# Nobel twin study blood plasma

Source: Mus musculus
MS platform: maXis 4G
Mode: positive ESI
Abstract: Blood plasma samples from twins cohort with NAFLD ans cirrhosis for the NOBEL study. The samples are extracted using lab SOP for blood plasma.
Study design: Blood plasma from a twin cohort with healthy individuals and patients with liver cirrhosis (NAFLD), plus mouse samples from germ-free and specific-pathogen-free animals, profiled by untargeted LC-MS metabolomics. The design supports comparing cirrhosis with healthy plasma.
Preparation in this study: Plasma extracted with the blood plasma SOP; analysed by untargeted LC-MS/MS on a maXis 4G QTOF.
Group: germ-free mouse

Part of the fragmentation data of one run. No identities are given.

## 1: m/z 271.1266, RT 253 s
pic 271.126 / 100, pic 158.963 / 11, pic 109.107 / 10, pic 235.010 / 10, pic 197.081 / 10,
pic 131.000 / 9, pic 118.946 / 9, pic 141.094 / 8, pic 214.917 / 7, pic 226.120 / 7,
pic 83.012 / 7, pic 123.082 / 7, pic 137.060 / 7, pic 217.033 / 7, pic 221.074 / 6,
pic 129.057 / 6, pic 192.033 / 6, pic 194.091 / 6, pic 219.060 / 6, pic 235.063 / 6,
pic 182.087 / 6, pic 95.085 / 5

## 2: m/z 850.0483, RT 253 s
pic 807.996 / 100, pic 850.048 / 32, pic 675.979 / 18, pic 808.996 / 12, pic 228.908 / 10,
pic 236.957 / 9, pic 693.970 / 9, pic 810.003 / 9, pic 807.844 / 8, pic 304.984 / 8,
pic 391.941 / 8, pic 203.091 / 8, pic 329.159 / 8, pic 681.324 / 8, pic 227.924 / 7,
pic 299.928 / 7, pic 250.908 / 7, pic 213.084 / 7, pic 480.990 / 6, pic 784.573 / 6,
pic 583.955 / 6, pic 245.938 / 6

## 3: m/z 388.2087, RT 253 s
pic 86.098 / 100, pic 271.128 / 43, pic 272.138 / 19, pic 129.057 / 14, pic 243.139 / 13,
pic 163.024 / 10, pic 303.000 / 9, pic 173.958 / 9, pic 225.124 / 9, pic 241.187 / 9,
pic 245.135 / 9, pic 193.035 / 9, pic 239.068 / 8, pic 301.991 / 8, pic 154.942 / 8,
pic 331.971 / 8, pic 194.889 / 8, pic 88.040 / 8, pic 246.057 / 8, pic 129.992 / 8,
pic 328.096 / 8, pic 346.195 / 8

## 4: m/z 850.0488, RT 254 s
pic 807.999 / 100, pic 850.044 / 15, pic 808.997 / 12, pic 675.975 / 8, pic 227.927 / 6,
pic 248.918 / 6, pic 513.977 / 6, pic 175.991 / 5, pic 543.957 / 5, pic 460.815 / 4,
pic 563.969 / 4, pic 691.099 / 3, pic 161.033 / 3, pic 422.918 / 3, pic 834.411 / 3,
pic 412.181 / 3, pic 627.558 / 3, pic 810.016 / 3, pic 224.102 / 3, pic 536.879 / 3,
pic 662.012 / 3, pic 729.097 / 3

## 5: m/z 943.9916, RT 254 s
pic 943.994 / 100, pic 759.179 / 23, pic 398.057 / 20, pic 672.459 / 20, pic 681.860 / 20,
pic 327.089 / 18, pic 359.976 / 18, pic 634.440 / 18, pic 851.325 / 18, pic 181.082 / 18,
pic 678.428 / 18, pic 393.092 / 17, pic 403.881 / 17, pic 850.876 / 17, pic 886.195 / 17,
pic 456.155 / 17, pic 496.033 / 17, pic 807.036 / 16, pic 400.863 / 16, pic 350.990 / 16,
pic 657.833 / 16, pic 667.119 / 16

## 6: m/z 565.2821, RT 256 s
pic 565.283 / 100, pic 120.082 / 4, pic 171.082 / 3, pic 302.950 / 3, pic 358.770 / 3,
pic 504.068 / 3, pic 163.113 / 3, pic 101.069 / 3, pic 137.898 / 3, pic 291.074 / 3,
pic 405.077 / 3, pic 500.156 / 2, pic 301.013 / 2, pic 469.112 / 2, pic 507.498 / 2,
pic 259.067 / 2, pic 223.147 / 2, pic 242.988 / 2, pic 286.046 / 2, pic 247.110 / 2,
pic 526.519 / 2, pic 126.023 / 2

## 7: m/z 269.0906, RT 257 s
pic 269.088 / 100, pic 229.955 / 14, pic 84.964 / 13, pic 209.132 / 13, pic 116.071 / 13,
pic 193.098 / 12, pic 212.963 / 12, pic 219.097 / 11, pic 181.082 / 11, pic 220.024 / 11,
pic 257.046 / 10, pic 158.912 / 10, pic 190.036 / 10, pic 203.039 / 10, pic 81.035 / 10,
pic 131.004 / 10, pic 237.994 / 9, pic 87.044 / 9, pic 156.004 / 9, pic 266.146 / 9,
pic 195.103 / 8, pic 208.087 / 8

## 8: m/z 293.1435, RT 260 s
pic 293.144 / 100, pic 202.986 / 8, pic 189.045 / 8, pic 235.064 / 7, pic 236.138 / 7,
pic 233.071 / 7, pic 136.954 / 6, pic 285.029 / 6, pic 235.094 / 6, pic 115.076 / 5,
pic 123.042 / 5, pic 200.951 / 5, pic 234.070 / 5, pic 271.135 / 5, pic 106.043 / 5,
pic 163.032 / 5, pic 289.007 / 5, pic 123.082 / 5, pic 173.987 / 5, pic 247.056 / 5,
pic 171.088 / 5, pic 251.082 / 5

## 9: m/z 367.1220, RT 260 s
pic 367.123 / 100, pic 251.033 / 9, pic 266.994 / 9, pic 195.017 / 8, pic 155.027 / 8,
pic 229.073 / 8, pic 332.982 / 8, pic 183.096 / 8, pic 298.123 / 7, pic 169.068 / 7,
pic 304.935 / 7, pic 221.996 / 6, pic 230.037 / 6, pic 243.052 / 6, pic 280.026 / 6,
pic 187.038 / 6, pic 207.879 / 6, pic 210.888 / 6, pic 304.144 / 6, pic 365.218 / 6,
pic 139.952 / 6, pic 174.040 / 6

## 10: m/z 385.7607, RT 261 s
pic 385.760 / 100, pic 129.102 / 91, pic 86.097 / 48, pic 228.137 / 46, pic 242.154 / 45,
pic 157.097 / 41, pic 200.141 / 40, pic 376.754 / 22, pic 87.097 / 20, pic 157.132 / 20,
pic 307.115 / 19, pic 185.134 / 18, pic 183.119 / 15, pic 201.004 / 15, pic 158.099 / 14,
pic 307.721 / 14, pic 144.074 / 13, pic 342.080 / 12, pic 313.220 / 12, pic 371.059 / 11,
pic 183.983 / 11, pic 244.974 / 10

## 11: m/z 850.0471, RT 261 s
pic 808.001 / 100, pic 809.004 / 17, pic 228.911 / 10, pic 850.047 / 10, pic 675.977 / 7,
pic 248.913 / 6, pic 216.952 / 6, pic 570.412 / 5, pic 317.937 / 5, pic 130.069 / 5,
pic 227.926 / 5, pic 563.974 / 5, pic 348.986 / 5, pic 840.422 / 5, pic 583.979 / 4,
pic 321.847 / 4, pic 622.023 / 4, pic 436.956 / 4, pic 461.336 / 4, pic 578.033 / 4,
pic 186.960 / 4, pic 299.928 / 4

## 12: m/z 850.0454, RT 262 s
pic 808.004 / 100, pic 850.048 / 26, pic 847.438 / 13, pic 808.998 / 13, pic 248.920 / 9,
pic 169.986 / 9, pic 411.940 / 8, pic 848.461 / 8, pic 693.998 / 8, pic 149.949 / 8,
pic 236.955 / 7, pic 289.949 / 7, pic 451.945 / 7, pic 369.212 / 7, pic 158.083 / 6,
pic 148.964 / 6, pic 676.027 / 6, pic 217.006 / 6, pic 247.028 / 6, pic 379.020 / 6,
pic 621.655 / 6, pic 344.937 / 6

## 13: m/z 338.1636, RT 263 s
pic 338.161 / 100, pic 336.153 / 8, pic 153.080 / 3, pic 335.659 / 3, pic 89.062 / 2,
pic 83.021 / 2, pic 336.073 / 2, pic 134.974 / 2, pic 138.044 / 2, pic 336.264 / 2,
pic 123.079 / 2, pic 314.137 / 2, pic 183.078 / 2, pic 215.070 / 2, pic 177.111 / 2,
pic 209.996 / 2, pic 246.924 / 2, pic 277.092 / 2, pic 100.054 / 2, pic 111.047 / 2,
pic 188.069 / 2, pic 128.985 / 1

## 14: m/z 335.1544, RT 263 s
pic 335.156 / 100, pic 313.139 / 13, pic 189.039 / 8, pic 89.060 / 5, pic 148.980 / 4,
pic 233.070 / 4, pic 291.125 / 4, pic 327.172 / 4, pic 173.084 / 3, pic 305.159 / 3,
pic 332.998 / 3, pic 219.136 / 3, pic 139.963 / 3, pic 181.060 / 3, pic 260.091 / 2,
pic 113.064 / 2, pic 130.063 / 2, pic 208.063 / 2, pic 247.099 / 2, pic 261.128 / 2,
pic 156.995 / 2, pic 225.087 / 2

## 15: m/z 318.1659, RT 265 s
pic 318.166 / 100, pic 133.087 / 8, pic 316.660 / 8, pic 316.160 / 7, pic 111.044 / 5,
pic 129.053 / 5, pic 211.086 / 4, pic 130.067 / 4, pic 169.031 / 4, pic 273.067 / 4,
pic 278.945 / 4, pic 277.094 / 4, pic 103.041 / 4, pic 218.097 / 4, pic 183.036 / 3,
pic 195.124 / 3, pic 120.079 / 3, pic 272.133 / 3, pic 274.985 / 3, pic 211.064 / 3,
pic 232.978 / 3, pic 235.015 / 3

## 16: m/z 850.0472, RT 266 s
pic 808.001 / 100, pic 847.453 / 39, pic 850.047 / 23, pic 848.460 / 16, pic 675.993 / 14,
pic 319.935 / 10, pic 563.979 / 9, pic 227.925 / 9, pic 809.015 / 8, pic 694.011 / 7,
pic 236.964 / 6, pic 810.009 / 6, pic 451.949 / 6, pic 771.650 / 5, pic 777.521 / 5,
pic 175.987 / 5, pic 245.939 / 5, pic 431.949 / 5, pic 172.060 / 5, pic 258.162 / 5,
pic 583.968 / 5, pic 155.006 / 4

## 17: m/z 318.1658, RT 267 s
pic 318.165 / 100, pic 188.072 / 32, pic 165.079 / 29, pic 302.100 / 29, pic 149.061 / 28,
pic 229.136 / 23, pic 264.997 / 22, pic 170.085 / 21, pic 197.104 / 21, pic 177.993 / 21,
pic 299.149 / 21, pic 301.110 / 21, pic 228.107 / 19, pic 301.059 / 19, pic 296.250 / 18,
pic 217.205 / 18, pic 241.101 / 18, pic 169.205 / 17, pic 181.070 / 17, pic 192.882 / 17,
pic 168.068 / 16, pic 170.066 / 16

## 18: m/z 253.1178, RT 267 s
pic 189.066 / 100, pic 236.093 / 31, pic 204.066 / 25, pic 161.071 / 24, pic 221.096 / 10,
pic 172.041 / 9, pic 193.085 / 6, pic 162.074 / 5, pic 205.071 / 4, pic 146.062 / 4,
pic 222.098 / 4, pic 190.066 / 4, pic 237.094 / 4, pic 113.025 / 3, pic 94.068 / 3,
pic 245.082 / 3, pic 253.120 / 3, pic 136.930 / 3, pic 235.137 / 3, pic 137.097 / 3,
pic 176.073 / 3, pic 115.949 / 2

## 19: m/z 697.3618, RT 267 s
pic 697.361 / 100, pic 694.409 / 2, pic 677.373 / 1, pic 177.112 / 1, pic 354.715 / 1,
pic 504.328 / 1, pic 676.377 / 1, pic 374.921 / 1, pic 81.033 / 1, pic 381.806 / 1,
pic 156.005 / 1, pic 99.042 / 1, pic 209.068 / 1, pic 650.840 / 1

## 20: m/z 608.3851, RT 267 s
pic 89.060 / 100, pic 591.354 / 58, pic 608.384 / 56, pic 177.111 / 49, pic 133.084 / 33,
pic 131.074 / 22, pic 367.031 / 21, pic 455.969 / 21, pic 302.162 / 20, pic 400.878 / 20,
pic 521.048 / 19, pic 443.506 / 19, pic 523.247 / 19, pic 222.141 / 18, pic 279.943 / 18,
pic 512.539 / 18, pic 283.010 / 17, pic 442.716 / 17, pic 606.160 / 17, pic 261.937 / 16,
pic 269.155 / 16, pic 313.035 / 16

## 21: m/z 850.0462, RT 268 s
pic 808.001 / 100, pic 847.456 / 26, pic 809.007 / 20, pic 848.461 / 19, pic 850.045 / 12,
pic 675.979 / 6, pic 502.006 / 6, pic 99.043 / 6, pic 245.936 / 6, pic 493.960 / 6,
pic 256.962 / 5, pic 292.907 / 5, pic 809.996 / 5, pic 647.953 / 5, pic 167.034 / 5,
pic 307.023 / 5, pic 319.937 / 5, pic 543.957 / 5, pic 602.035 / 5, pic 841.328 / 5,
pic 846.596 / 5, pic 377.022 / 5

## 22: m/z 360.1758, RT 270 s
pic 360.177 / 100, pic 358.667 / 4, pic 231.116 / 4, pic 89.060 / 4, pic 142.947 / 3,
pic 115.037 / 3, pic 134.043 / 3, pic 187.038 / 3, pic 302.033 / 3, pic 357.662 / 3,
pic 157.063 / 3, pic 129.057 / 3, pic 153.027 / 3, pic 350.705 / 2, pic 197.910 / 2,
pic 260.113 / 2, pic 336.932 / 2, pic 184.131 / 2, pic 214.110 / 2, pic 238.001 / 2,
pic 267.095 / 2, pic 162.062 / 2

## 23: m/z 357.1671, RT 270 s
pic 357.167 / 100, pic 133.090 / 15, pic 89.062 / 14, pic 335.159 / 13, pic 250.152 / 13,
pic 177.111 / 8, pic 252.131 / 8, pic 242.140 / 8, pic 349.188 / 8, pic 113.059 / 7,
pic 347.169 / 7, pic 305.147 / 7, pic 282.077 / 6, pic 187.098 / 6, pic 115.042 / 6,
pic 186.081 / 6, pic 149.036 / 5, pic 282.127 / 5, pic 86.094 / 5, pic 110.070 / 5,
pic 116.967 / 5, pic 199.024 / 5

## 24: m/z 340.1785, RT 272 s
pic 340.180 / 100, pic 338.171 / 9, pic 338.102 / 5, pic 117.021 / 4, pic 331.208 / 4,
pic 166.908 / 3, pic 192.878 / 3, pic 316.159 / 3, pic 182.089 / 3, pic 166.091 / 3,
pic 206.033 / 3, pic 153.037 / 3, pic 226.027 / 3, pic 319.162 / 3, pic 147.044 / 2,
pic 229.052 / 2, pic 329.685 / 2, pic 171.074 / 2, pic 253.111 / 2, pic 267.021 / 2,
pic 338.666 / 2, pic 290.059 / 2

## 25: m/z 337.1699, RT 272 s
pic 337.172 / 100, pic 315.153 / 10, pic 251.082 / 7, pic 145.019 / 6, pic 166.092 / 6,
pic 208.060 / 5, pic 233.073 / 5, pic 133.089 / 5, pic 144.076 / 5, pic 177.118 / 5,
pic 277.093 / 5, pic 218.103 / 5, pic 302.995 / 5, pic 188.102 / 5, pic 329.182 / 5,
pic 207.056 / 4, pic 160.913 / 4, pic 285.161 / 4, pic 217.109 / 4, pic 189.013 / 4,
pic 161.061 / 4, pic 293.143 / 4

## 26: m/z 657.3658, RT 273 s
pic 657.365 / 100, pic 654.341 / 4, pic 511.053 / 3, pic 653.340 / 2, pic 654.422 / 2,
pic 412.963 / 2, pic 579.030 / 2, pic 145.059 / 2, pic 655.415 / 2, pic 444.062 / 2,
pic 455.194 / 2, pic 463.420 / 2, pic 637.541 / 2, pic 655.353 / 2, pic 240.970 / 2,
pic 237.039 / 2, pic 464.187 / 2, pic 553.498 / 2, pic 416.306 / 2, pic 654.104 / 2,
pic 131.003 / 2, pic 229.921 / 2

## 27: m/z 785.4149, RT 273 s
pic 785.414 / 100, pic 781.469 / 3, pic 279.937 / 3, pic 87.046 / 3, pic 494.890 / 2,
pic 551.107 / 2, pic 100.047 / 2, pic 528.527 / 2, pic 661.693 / 2, pic 782.766 / 2,
pic 214.117 / 2, pic 357.152 / 2, pic 394.961 / 2, pic 558.485 / 2, pic 223.033 / 2,
pic 255.883 / 2, pic 535.986 / 2, pic 238.099 / 2, pic 546.660 / 2, pic 130.068 / 2,
pic 189.106 / 2, pic 469.839 / 2

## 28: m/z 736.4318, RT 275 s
pic 736.435 / 100, pic 719.402 / 59, pic 89.061 / 38, pic 133.088 / 28, pic 720.413 / 24,
pic 177.112 / 15, pic 87.046 / 13, pic 99.046 / 9, pic 721.405 / 6, pic 631.352 / 5,
pic 90.064 / 5, pic 155.068 / 5, pic 111.046 / 4, pic 175.097 / 4, pic 250.040 / 4,
pic 131.068 / 4, pic 199.097 / 4, pic 437.242 / 4, pic 482.261 / 4, pic 309.194 / 4,
pic 387.985 / 3, pic 613.336 / 3

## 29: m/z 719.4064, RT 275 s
pic 717.367 / 100, pic 719.407 / 28, pic 89.061 / 18, pic 155.073 / 13, pic 133.092 / 10,
pic 177.112 / 8, pic 261.135 / 7, pic 135.104 / 7, pic 373.076 / 6, pic 717.305 / 6,
pic 237.093 / 6, pic 601.802 / 6, pic 693.208 / 6, pic 84.079 / 5, pic 115.075 / 5,
pic 559.300 / 5, pic 379.679 / 5, pic 388.680 / 5, pic 217.089 / 5, pic 362.083 / 5,
pic 480.045 / 4, pic 485.959 / 4

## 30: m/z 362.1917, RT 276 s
pic 362.191 / 100, pic 89.062 / 8, pic 360.185 / 6, pic 133.086 / 4, pic 359.688 / 2,
pic 144.077 / 2, pic 188.104 / 1, pic 309.190 / 1, pic 163.032 / 1, pic 360.683 / 1,
pic 329.689 / 1, pic 163.115 / 1, pic 218.098 / 1, pic 90.064 / 1, pic 166.094 / 1,
pic 337.671 / 1, pic 105.075 / 1, pic 225.133 / 1, pic 227.144 / 1, pic 273.028 / 1,
pic 341.159 / 1, pic 302.075 / 1

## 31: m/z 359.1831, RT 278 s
pic 359.184 / 100, pic 166.090 / 19, pic 188.107 / 13, pic 221.145 / 11, pic 89.064 / 10,
pic 177.113 / 10, pic 337.168 / 9, pic 144.077 / 8, pic 254.145 / 7, pic 133.085 / 5,
pic 163.102 / 5, pic 207.062 / 5, pic 155.105 / 5, pic 210.121 / 5, pic 351.202 / 5,
pic 167.144 / 5, pic 241.063 / 5, pic 243.051 / 5, pic 241.134 / 5, pic 174.074 / 5,
pic 233.068 / 4, pic 90.064 / 4

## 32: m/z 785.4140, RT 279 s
pic 785.415 / 100, pic 781.455 / 2, pic 764.437 / 2, pic 782.466 / 1, pic 133.085 / 1,
pic 765.438 / 1, pic 287.147 / 1, pic 87.045 / 1

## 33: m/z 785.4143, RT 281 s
pic 785.411 / 100, pic 723.437 / 5, pic 781.473 / 5, pic 87.044 / 5, pic 765.418 / 4,
pic 89.060 / 3, pic 387.914 / 3, pic 630.953 / 2, pic 599.078 / 2, pic 303.918 / 2,
pic 782.479 / 2, pic 392.930 / 2, pic 594.910 / 2, pic 307.146 / 2, pic 740.007 / 2,
pic 111.044 / 2, pic 764.451 / 2, pic 480.699 / 2, pic 667.923 / 2, pic 764.818 / 2,
pic 141.102 / 2, pic 485.315 / 2

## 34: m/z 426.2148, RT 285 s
pic 426.214 / 100, pic 133.086 / 8, pic 423.708 / 7, pic 89.060 / 7, pic 415.231 / 5,
pic 424.210 / 3, pic 391.193 / 3, pic 144.076 / 3, pic 210.115 / 3, pic 186.086 / 2,
pic 177.111 / 2, pic 254.139 / 2, pic 233.068 / 2, pic 335.111 / 2, pic 415.719 / 2,
pic 348.168 / 2, pic 207.122 / 2, pic 208.097 / 2, pic 95.049 / 2, pic 173.084 / 2,
pic 230.117 / 2, pic 347.172 / 2

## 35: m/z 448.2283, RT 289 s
pic 448.227 / 100, pic 445.719 / 14, pic 89.061 / 11, pic 445.221 / 9, pic 437.237 / 7,
pic 133.087 / 7, pic 446.223 / 5, pic 232.126 / 3, pic 274.143 / 3, pic 425.220 / 3,
pic 144.076 / 3, pic 296.151 / 2, pic 177.114 / 2, pic 251.082 / 2, pic 349.177 / 2,
pic 277.094 / 2, pic 415.210 / 2, pic 436.216 / 2, pic 304.142 / 2, pic 435.227 / 2,
pic 189.044 / 1, pic 375.195 / 1

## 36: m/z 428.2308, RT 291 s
pic 428.230 / 100, pic 425.723 / 13, pic 89.061 / 13, pic 133.088 / 12, pic 426.222 / 8,
pic 144.077 / 7, pic 425.226 / 7, pic 177.114 / 5, pic 166.090 / 5, pic 210.119 / 4,
pic 188.103 / 4, pic 232.130 / 3, pic 417.238 / 3, pic 417.749 / 2, pic 233.130 / 2,
pic 189.043 / 1, pic 254.145 / 1, pic 240.112 / 1, pic 197.114 / 1, pic 90.062 / 1,
pic 398.993 / 1, pic 190.046 / 1

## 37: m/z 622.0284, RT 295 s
pic 622.027 / 100, pic 597.293 / 13, pic 540.007 / 13, pic 597.794 / 9, pic 89.062 / 6,
pic 589.315 / 5, pic 393.970 / 5, pic 477.992 / 5, pic 246.921 / 5, pic 598.295 / 4,
pic 589.814 / 4, pic 331.957 / 4, pic 558.016 / 4, pic 133.085 / 4, pic 229.922 / 4,
pic 277.096 / 3, pic 233.070 / 3, pic 437.235 / 3, pic 245.938 / 3, pic 475.995 / 3,
pic 413.984 / 3, pic 274.938 / 3

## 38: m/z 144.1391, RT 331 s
pic 144.139 / 100, pic 121.967 / 80, pic 131.963 / 20, pic 88.076 / 6, pic 103.956 / 4,
pic 84.960 / 4, pic 77.010 / 3, pic 99.065 / 2, pic 99.082 / 2, pic 85.029 / 2,
pic 98.987 / 2

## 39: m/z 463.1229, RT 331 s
pic 287.091 / 100, pic 167.034 / 39, pic 288.094 / 25, pic 168.037 / 10, pic 463.129 / 7,
pic 124.083 / 6, pic 144.078 / 6, pic 189.045 / 6, pic 89.062 / 6, pic 147.046 / 5,
pic 137.067 / 5, pic 337.122 / 5, pic 405.879 / 4, pic 207.053 / 4, pic 373.131 / 4,
pic 447.136 / 4, pic 133.089 / 4, pic 460.968 / 4, pic 240.115 / 4, pic 102.068 / 4,
pic 243.042 / 4, pic 265.139 / 4

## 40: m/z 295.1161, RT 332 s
pic 295.116 / 100, pic 149.011 / 7, pic 220.000 / 7, pic 261.189 / 7, pic 266.007 / 7,
pic 178.093 / 6, pic 119.077 / 6, pic 121.100 / 6, pic 206.046 / 6, pic 230.846 / 6,
pic 164.005 / 6, pic 237.127 / 6, pic 163.078 / 5, pic 224.138 / 5, pic 263.996 / 5,
pic 168.920 / 5, pic 99.082 / 5, pic 219.974 / 5, pic 223.083 / 5, pic 213.993 / 5,
pic 253.102 / 5, pic 279.018 / 5

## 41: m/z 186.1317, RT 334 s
pic 163.115 / 100, pic 127.094 / 59, pic 145.108 / 20, pic 75.028 / 18, pic 181.127 / 17,
pic 186.130 / 13, pic 93.037 / 10, pic 164.117 / 9, pic 146.962 / 6, pic 121.042 / 6,
pic 128.955 / 6, pic 120.985 / 5, pic 147.120 / 5, pic 156.957 / 5, pic 163.914 / 5,
pic 89.042 / 5, pic 181.965 / 5, pic 135.011 / 5, pic 153.956 / 5, pic 143.086 / 4,
pic 163.934 / 4, pic 93.070 / 4

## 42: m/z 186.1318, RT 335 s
pic 163.117 / 100, pic 145.104 / 35, pic 127.094 / 25, pic 75.028 / 23, pic 181.127 / 22,
pic 186.132 / 21, pic 164.118 / 17, pic 183.123 / 6, pic 113.964 / 6, pic 89.043 / 6,
pic 115.063 / 5, pic 108.032 / 5, pic 88.973 / 5, pic 128.951 / 5, pic 164.973 / 5,
pic 163.945 / 4, pic 163.004 / 4, pic 79.023 / 4, pic 118.944 / 4, pic 144.989 / 4,
pic 154.946 / 4, pic 161.979 / 4

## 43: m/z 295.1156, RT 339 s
pic 295.117 / 100, pic 239.060 / 10, pic 221.049 / 7, pic 203.036 / 7, pic 222.054 / 4,
pic 293.205 / 4, pic 187.136 / 4, pic 206.968 / 4, pic 198.112 / 4, pic 200.104 / 3,
pic 233.122 / 3, pic 279.979 / 3, pic 264.053 / 3, pic 275.173 / 3, pic 293.138 / 3,
pic 235.050 / 3, pic 138.098 / 3, pic 125.027 / 3, pic 157.012 / 3, pic 192.957 / 3,
pic 151.007 / 2, pic 279.142 / 2

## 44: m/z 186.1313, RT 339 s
pic 163.116 / 100, pic 127.094 / 35, pic 181.126 / 29, pic 145.107 / 26, pic 186.132 / 22,
pic 181.953 / 11, pic 89.042 / 11, pic 75.028 / 11, pic 145.930 / 10, pic 121.069 / 8,
pic 132.965 / 7, pic 105.935 / 7, pic 128.952 / 7, pic 128.098 / 6, pic 123.060 / 6,
pic 143.999 / 5, pic 77.006 / 5, pic 155.056 / 5, pic 107.053 / 5, pic 103.062 / 5,
pic 183.022 / 5, pic 125.082 / 4

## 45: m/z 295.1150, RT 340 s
pic 221.049 / 100, pic 277.164 / 99, pic 239.057 / 94, pic 203.041 / 66, pic 252.976 / 43,
pic 256.978 / 39, pic 121.067 / 39, pic 164.030 / 34, pic 245.039 / 33, pic 293.130 / 33,
pic 167.920 / 32, pic 119.088 / 30, pic 120.084 / 30, pic 239.023 / 28, pic 135.002 / 28,
pic 166.016 / 26, pic 249.126 / 26, pic 100.934 / 24, pic 121.930 / 23, pic 285.045 / 23,
pic 165.051 / 23, pic 187.013 / 23

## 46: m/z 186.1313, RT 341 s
pic 163.117 / 100, pic 145.106 / 41, pic 181.125 / 28, pic 186.132 / 27, pic 127.095 / 17,
pic 75.026 / 7, pic 146.108 / 5, pic 167.147 / 4, pic 79.023 / 4, pic 149.133 / 4,
pic 164.116 / 4, pic 182.131 / 3, pic 137.056 / 3, pic 181.951 / 3, pic 164.988 / 3,
pic 85.061 / 3, pic 99.065 / 3, pic 127.039 / 3, pic 145.931 / 3, pic 83.085 / 3,
pic 123.116 / 3, pic 181.011 / 3

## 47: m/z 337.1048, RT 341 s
pic 337.106 / 100, pic 130.931 / 22, pic 139.058 / 22, pic 217.159 / 19, pic 222.124 / 19,
pic 309.057 / 19, pic 256.049 / 18, pic 209.982 / 17, pic 280.011 / 17, pic 229.067 / 16,
pic 133.083 / 16, pic 221.249 / 16, pic 278.053 / 16, pic 233.191 / 15, pic 250.087 / 14,
pic 317.131 / 14, pic 150.058 / 14, pic 167.021 / 14, pic 272.912 / 14, pic 93.071 / 14,
pic 221.052 / 14, pic 256.929 / 14

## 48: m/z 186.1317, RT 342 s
pic 163.115 / 100, pic 181.127 / 36, pic 145.106 / 27, pic 127.094 / 21, pic 186.132 / 13,
pic 164.118 / 11, pic 75.028 / 7, pic 146.108 / 5, pic 163.942 / 4, pic 182.127 / 4,
pic 144.993 / 4, pic 89.043 / 3, pic 84.959 / 3, pic 83.087 / 3, pic 146.958 / 3,
pic 79.023 / 3, pic 181.952 / 2, pic 109.063 / 2, pic 99.061 / 2, pic 179.955 / 2,
pic 95.013 / 2, pic 115.057 / 2

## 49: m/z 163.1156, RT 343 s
pic 137.055 / 100, pic 149.065 / 71, pic 160.071 / 31, pic 119.045 / 28, pic 110.041 / 26,
pic 140.056 / 24, pic 126.043 / 21, pic 163.113 / 21, pic 139.993 / 20, pic 151.070 / 19,
pic 131.006 / 17, pic 116.952 / 16, pic 107.051 / 14, pic 147.084 / 14, pic 86.004 / 14,
pic 128.049 / 13, pic 130.890 / 12, pic 75.026 / 12, pic 100.972 / 12, pic 121.068 / 12,
pic 123.043 / 11, pic 143.961 / 11

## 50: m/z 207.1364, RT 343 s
pic 207.135 / 100, pic 143.998 / 18, pic 121.070 / 13, pic 203.141 / 13, pic 125.988 / 12,
pic 121.043 / 12, pic 203.025 / 10, pic 143.913 / 9, pic 124.956 / 9, pic 189.074 / 8,
pic 164.073 / 7, pic 161.990 / 7, pic 84.960 / 6, pic 202.073 / 6, pic 145.004 / 6,
pic 188.090 / 6, pic 184.931 / 5, pic 192.884 / 5, pic 136.043 / 3

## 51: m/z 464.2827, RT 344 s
pic 464.285 / 100, pic 250.840 / 30, pic 201.159 / 29, pic 223.061 / 29, pic 105.074 / 27,
pic 283.216 / 26, pic 203.176 / 23, pic 309.980 / 23, pic 414.070 / 23, pic 339.281 / 22,
pic 462.272 / 22, pic 177.141 / 21, pic 215.185 / 21, pic 404.496 / 21, pic 455.113 / 21,
pic 83.089 / 20, pic 147.117 / 20, pic 288.003 / 20, pic 354.173 / 20, pic 154.929 / 19,
pic 435.099 / 19, pic 242.920 / 18

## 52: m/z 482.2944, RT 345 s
pic 464.281 / 100, pic 89.062 / 39, pic 463.275 / 35, pic 135.119 / 33, pic 133.085 / 32,
pic 480.268 / 31, pic 159.112 / 24, pic 121.100 / 24, pic 465.277 / 23, pic 210.121 / 22,
pic 339.267 / 20, pic 400.685 / 20, pic 340.152 / 20, pic 341.241 / 20, pic 201.166 / 19,
pic 472.907 / 19, pic 337.245 / 19, pic 141.073 / 18, pic 273.153 / 18, pic 295.244 / 16,
pic 100.987 / 16, pic 107.090 / 15

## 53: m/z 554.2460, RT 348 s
pic 554.245 / 100, pic 500.211 / 41, pic 518.227 / 18, pic 536.233 / 16, pic 501.217 / 10,
pic 537.237 / 8, pic 538.277 / 5, pic 482.208 / 3, pic 519.232 / 3, pic 424.151 / 3,
pic 204.970 / 3, pic 337.255 / 3, pic 250.113 / 3, pic 396.955 / 2, pic 215.090 / 2,
pic 277.116 / 2, pic 283.181 / 2, pic 312.127 / 2, pic 541.243 / 2, pic 457.182 / 2,
pic 271.197 / 2, pic 510.742 / 2

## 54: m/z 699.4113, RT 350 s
pic 89.061 / 100, pic 133.088 / 89, pic 87.047 / 42, pic 233.071 / 30, pic 113.057 / 30,
pic 177.109 / 25, pic 502.763 / 24, pic 90.065 / 21, pic 239.161 / 21, pic 199.096 / 20,
pic 349.182 / 20, pic 615.278 / 20, pic 688.110 / 20, pic 327.196 / 19, pic 394.205 / 19,
pic 419.226 / 19, pic 358.177 / 18, pic 525.282 / 18, pic 684.609 / 17, pic 697.406 / 17,
pic 359.960 / 15, pic 457.120 / 15

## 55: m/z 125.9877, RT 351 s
pic 84.961 / 100, pic 124.034 / 21, pic 119.006 / 14, pic 88.025 / 14, pic 92.025 / 14,
pic 83.021 / 13, pic 101.031 / 11, pic 102.971 / 10, pic 110.975 / 8, pic 117.962 / 5

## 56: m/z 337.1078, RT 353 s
pic 337.105 / 100, pic 239.109 / 18, pic 324.685 / 14, pic 259.169 / 14, pic 146.861 / 13,
pic 322.954 / 13, pic 123.044 / 13, pic 242.104 / 13, pic 251.109 / 12, pic 266.112 / 12,
pic 317.044 / 12, pic 149.017 / 11, pic 218.969 / 11, pic 140.998 / 10, pic 276.258 / 10,
pic 226.864 / 9, pic 329.938 / 9, pic 301.927 / 9, pic 214.059 / 9, pic 182.836 / 8,
pic 275.082 / 8, pic 303.081 / 8

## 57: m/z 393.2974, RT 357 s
pic 393.295 / 100, pic 99.042 / 23, pic 248.119 / 21, pic 273.043 / 16, pic 223.094 / 15,
pic 281.187 / 15, pic 273.137 / 14, pic 339.206 / 13, pic 326.068 / 13, pic 145.100 / 12,
pic 297.071 / 12, pic 361.040 / 12, pic 139.150 / 12, pic 258.958 / 12, pic 127.041 / 11,
pic 276.080 / 11, pic 149.026 / 11, pic 177.125 / 11, pic 182.998 / 11, pic 197.031 / 10,
pic 201.006 / 10, pic 217.127 / 10

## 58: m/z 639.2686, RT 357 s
pic 439.164 / 100, pic 275.081 / 48, pic 257.069 / 35, pic 239.060 / 31, pic 457.174 / 27,
pic 182.997 / 27, pic 440.168 / 25, pic 164.986 / 21, pic 201.008 / 18, pic 219.018 / 10,
pic 458.177 / 7, pic 276.084 / 6, pic 293.092 / 5, pic 441.170 / 4, pic 258.074 / 3,
pic 240.061 / 3, pic 365.091 / 2

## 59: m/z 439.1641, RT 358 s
pic 439.165 / 100, pic 275.082 / 65, pic 257.072 / 40, pic 164.986 / 38, pic 182.998 / 31,
pic 201.008 / 27, pic 239.059 / 20, pic 219.016 / 12, pic 276.085 / 9, pic 258.071 / 7,
pic 165.991 / 5, pic 127.039 / 4, pic 293.094 / 4, pic 141.022 / 4, pic 202.009 / 3,
pic 240.061 / 3, pic 365.103 / 3, pic 99.047 / 2, pic 186.992 / 2, pic 223.095 / 2,
pic 184.003 / 2, pic 257.023 / 2

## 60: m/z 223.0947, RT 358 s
pic 223.094 / 100, pic 201.009 / 18, pic 219.017 / 16, pic 182.997 / 6, pic 164.987 / 5,
pic 165.093 / 2, pic 121.000 / 2, pic 183.065 / 1, pic 139.009 / 1, pic 195.126 / 1,
pic 151.023 / 1, pic 139.111 / 1, pic 141.961 / 1, pic 161.094 / 1, pic 207.043 / 1,
pic 164.141 / 1, pic 149.017 / 1, pic 85.064 / 1, pic 140.085 / 1, pic 177.952 / 1,
pic 193.066 / 1, pic 184.000 / 1
